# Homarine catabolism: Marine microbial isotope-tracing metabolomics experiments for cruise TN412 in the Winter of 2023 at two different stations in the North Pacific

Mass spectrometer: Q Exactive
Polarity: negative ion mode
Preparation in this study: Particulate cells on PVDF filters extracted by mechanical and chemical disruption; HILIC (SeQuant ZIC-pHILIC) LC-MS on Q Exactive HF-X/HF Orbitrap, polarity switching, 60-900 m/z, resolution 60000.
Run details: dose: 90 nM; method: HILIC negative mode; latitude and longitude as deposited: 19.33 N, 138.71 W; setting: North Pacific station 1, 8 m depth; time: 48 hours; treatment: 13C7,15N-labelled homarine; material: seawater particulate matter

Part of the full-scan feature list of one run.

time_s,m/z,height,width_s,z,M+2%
1183,136.948,1.9e4,9,-,-
1184,318.858,1.4e5,12,-,-
1184,212.877,4.0e4,45,-,-
1185,284.268,4.6e4,9,-,-
1185,178.975,2.8e4,8,-,-
1185,111.019,2.5e4,7,-,-
1186,212.975,3.1e4,8,-,-
1188,93.008,4.1e4,19,-,-
1188,260.937,3.8e4,65,-,-
1189,292.917,2.8e4,11,-,-
1189,115.003,3.0e4,15,-,-
1189,99.044,2.5e4,7,-,-
1189,124.008,2.2e4,8,-,-
1190,107.035,1.9e5,4,-,-
1190,120.056,8.3e4,11,-,-
1190,122.035,6.5e4,20,-,-
1190,96.008,2.7e4,7,-,-
1191,171.067,4.1e4,9,-,-
1193,103.039,3.0e4,11,-,-
1194,91.029,1.5e5,4,-,-
1194,68.013,1.4e5,4,-,-
1194,92.024,9.7e4,3,-,-
1194,82.029,8.8e4,13,-,-
1194,145.051,7.9e4,12,-,-
1194,136.051,7.4e4,10,-,-
1194,81.045,7.0e4,15,-,-
1194,82.040,4.1e4,15,-,-
1194,94.029,2.5e4,10,-,-
1195,61.027,8.1e4,8,-,-
1195,150.067,3.6e4,9,-,-
1196,214.081,1.5e5,31,-,-
1197,151.039,4.5e4,58,-,-
1198,78.918,3.8e4,8,-,-
1199,87.019,3.1e4,7,-,-
1200,95.979,3.8e4,31,-,-
1201,82.960,3.8e4,28,-,-
1201,226.901,3.3e4,17,-,-
1202,61.115,1.8e5,15,-,-
1202,121.051,4.5e4,8,-,-
1202,96.996,3.7e4,6,-,-
1202,134.035,3.3e4,19,-,-
1203,145.051,5.6e4,10,-,-
1203,148.051,5.2e4,10,-,-
1203,136.051,4.3e4,9,-,-
1203,215.082,2.7e4,8,-,-
1204,292.917,4.1e4,11,-,-
1204,314.886,2.7e4,8,-,-
1204,124.054,2.3e4,9,-,-
1205,61.027,5.9e4,21,-,-
1205,157.086,3.3e4,8,-,-
1206,163.062,4.8e4,14,-,-
1206,234.957,4.7e4,89,-,-
1206,158.934,2.7e4,15,-,-
1206,144.975,4.1e4,31,-,-
1207,234.945,5.0e4,67,-,-
1208,337.906,4.0e4,52,-,-
1208,140.965,3.9e4,33,-,-
1209,190.943,4.1e4,52,-,-
1210,114.935,3.3e4,14,-,-
1210,87.019,2.6e4,8,-,-
1211,76.981,3.4e4,9,-,-
1212,96.008,3.3e4,7,-,-
1214,99.044,2.8e4,9,-,-
1215,228.070,4.7e4,28,-,-
1215,152.983,4.4e4,64,-,-
1215,115.003,2.2e4,7,-,-
1217,71.013,4.5e4,30,-,-
1218,61.017,1.2e5,9,-,-
1218,212.132,4.9e4,50,-,-
1218,136.948,3.2e4,29,-,-
1219,300.980,3.6e4,41,-,-
1221,102.055,4.6e4,16,-,-
1223,61.027,7.0e4,15,-,-
1223,283.629,4.0e4,40,-,-
1223,328.926,3.9e4,25,-,-
1223,165.019,2.8e4,16,-,-
1223,158.934,3.4e4,7,-,-
1224,61.005,6.5e4,18,-,-
1227,226.901,2.9e4,5,-,-
1228,80.916,4.4e4,85,-,-
1229,141.001,1.1e5,76,-,-
1229,61.027,8.0e4,10,-,-
1230,237.124,3.9e4,27,-,-
1231,67.029,6.6e4,10,-,-
1231,96.008,6.5e4,27,-,-
1231,134.071,5.7e4,11,-,-
1231,212.975,4.1e4,24,-,-
1231,227.058,3.2e4,13,-,-
1231,292.917,2.6e4,7,-,-
1232,143.070,4.1e4,38,-,-
1232,78.918,4.1e4,10,-,-
1233,96.056,4.7e4,9,-,-
1233,117.928,3.2e4,10,-,-
1234,148.051,2.2e5,10,-,-
1234,92.024,2.0e5,11,-,-
1234,120.056,2.0e5,9,-,-
1234,163.062,1.9e5,8,-,-
1234,105.045,1.8e5,10,-,-
1234,136.051,1.8e5,11,-,-
1234,134.035,1.7e5,11,-,-
1234,122.035,1.6e5,9,-,-
1234,130.040,1.5e5,9,-,-
1234,121.051,1.5e5,11,-,-
1234,131.035,1.4e5,9,-,-
1234,65.997,1.3e5,10,-,-
1234,150.066,1.2e5,9,-,-
1234,110.035,1.2e5,8,-,-
1234,118.040,1.2e5,10,-,-
1234,81.045,1.1e5,15,-,-
1234,133.051,1.1e5,9,-,-
1234,159.067,1.1e5,10,-,-
1234,134.985,1.0e5,105,-,-
1234,175.062,1.0e5,10,-,-
1234,123.055,9.8e4,13,-,-
1234,157.051,9.5e4,10,-,-
1234,147.067,9.2e4,9,-,-
1234,93.008,9.1e4,12,-,-
1234,82.040,9.0e4,14,-,-
1234,90.009,8.6e4,11,-,-
1234,108.019,8.4e4,10,-,-
1234,66.009,8.0e4,17,-,-
1234,124.051,7.8e4,20,-,-
1234,119.024,7.7e4,5,-,-
1234,137.035,7.5e4,19,-,-
1234,162.067,7.2e4,12,-,-
1234,138.066,7.1e4,11,-,-
1234,121.040,7.1e4,18,-,-
1234,189.078,6.8e4,13,-,-
1234,94.029,6.6e4,14,-,-
1234,186.078,6.3e4,23,-,-
1234,146.072,5.9e4,9,-,-
1234,144.056,5.6e4,15,-,-
1234,116.024,5.4e4,13,-,-
1234,69.008,5.3e4,8,-,-
1234,146.035,5.2e4,11,-,-
1234,133.040,4.9e4,12,-,-
1234,173.046,4.7e4,9,-,-
1234,152.046,4.7e4,8,-,-
1234,111.936,4.7e4,27,-,-
1234,187.062,4.6e4,11,-,-
1234,98.035,3.8e4,10,-,-
1234,172.062,3.7e4,7,-,-
1234,135.055,3.5e4,7,-,-
1234,173.082,2.8e4,13,-,-
1235,82.029,1.6e5,11,-,-
1235,61.001,1.5e5,10,-,-
1235,86.024,1.2e5,21,-,-
1235,107.024,1.1e5,8,-,-
1235,95.024,1.1e5,16,-,-
1235,125.035,9.5e4,6,-,-
1235,97.040,7.9e4,18,-,-
1235,99.019,7.6e4,19,-,-
1235,111.055,7.0e4,18,-,-
1235,111.019,5.7e4,11,-,-
1235,84.019,5.0e4,10,-,-
1235,160.051,4.6e4,13,-,-
1235,140.046,4.4e4,15,-,-
1235,226.903,3.5e4,9,-,-
1235,198.078,3.5e4,9,-,-
1235,100.039,3.3e4,12,-,-
1235,127.050,3.0e4,8,-,-
1236,114.019,5.5e4,39,-,-
1236,61.010,4.7e4,16,-,-
1237,171.067,8.3e4,15,-,-
1237,113.035,4.5e4,10,-,-
1238,149.046,6.3e4,10,-,-
1239,156.939,3.5e4,13,-,-
1240,87.019,3.5e4,12,-,-
1241,120.988,4.9e4,29,-,-
1242,178.975,3.5e4,11,-,-
1243,214.080,1.5e5,40,-,-
1244,61.027,8.7e4,14,-,-
1244,228.070,4.5e4,52,-,-
1245,212.975,2.8e4,8,-,-
1245,228.940,2.8e4,8,-,-
1247,136.948,3.8e4,32,-,-
1247,151.039,3.4e4,8,-,-
1249,119.024,5.0e4,4,-,-
1249,133.040,4.4e4,8,-,-
1249,292.917,4.0e4,20,-,-
1249,328.925,3.5e4,16,-,-
1249,123.019,2.2e4,8,-,-
1250,212.132,4.6e4,28,-,-
1250,211.277,4.4e4,21,-,-
1250,175.062,3.8e4,8,-,-
1250,140.965,3.4e4,57,-,-
1250,198.954,3.3e4,12,-,-
1250,274.918,2.7e4,7,-,-
1250,284.268,2.4e4,5,-,-
1251,237.124,4.7e4,12,-,-
1251,69.008,3.8e4,10,-,-
1252,101.023,1.7e5,191,-,-
1252,129.091,1.1e5,106,-,-
1252,199.170,4.6e4,34,-,-
1252,149.046,4.2e4,13,-,-
1253,61.004,5.9e4,13,-,-
1253,91.039,2.1e4,6,-,-
1254,190.943,3.8e4,24,-,-
1256,96.976,2.2e4,13,-,-
1257,169.098,4.6e4,101,-,-
